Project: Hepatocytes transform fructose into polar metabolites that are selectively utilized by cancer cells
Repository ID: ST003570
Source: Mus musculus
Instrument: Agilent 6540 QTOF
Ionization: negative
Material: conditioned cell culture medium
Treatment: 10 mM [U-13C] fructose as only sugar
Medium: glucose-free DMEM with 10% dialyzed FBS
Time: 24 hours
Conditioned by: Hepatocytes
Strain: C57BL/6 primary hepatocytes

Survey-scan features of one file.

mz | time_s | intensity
238.985 | 555 | 1.5e3
188.060 | 556 | 1.5e3
154.164 | 556 | 1.2e3
167.049 | 557 | 2.3e3
229.048 | 557 | 1.5e3
282.982 | 557 | 1.1e3
195.040 | 557 | 1.1e3
223.012 | 557 | 9.6e2
300.135 | 558 | 2.7e3
313.118 | 558 | 2.3e3
444.976 | 558 | 1.5e3
127.053 | 558 | 1.1e3
165.036 | 558 | 7.7e2
488.966 | 558 | 7.6e2
256.240 | 558 | 7.4e2
330.143 | 559 | 1.3e3
101.066 | 559 | 1.1e3
322.116 | 559 | 9.5e2
131.048 | 559 | 8.7e2
246.020 | 559 | 8.6e2
191.019 | 559 | 8.5e2
319.032 | 559 | 8.4e2
240.994 | 559 | 7.9e2
238.981 | 560 | 1.8e3
131.046 | 560 | 1.5e3
133.018 | 561 | 1.3e3
298.868 | 561 | 8.1e2
212.915 | 562 | 2.6e3
265.088 | 562 | 1.0e3
101.990 | 562 | 7.1e2
280.988 | 564 | 1.1e3
342.122 | 565 | 8.7e2
95.063 | 565 | 8.4e2
119.035 | 565 | 7.5e2
185.079 | 566 | 1.7e3
260.906 | 566 | 1.4e3
101.070 | 567 | 9.8e2
172.028 | 567 | 7.5e2
230.992 | 568 | 1.6e3
135.040 | 569 | 1.4e3
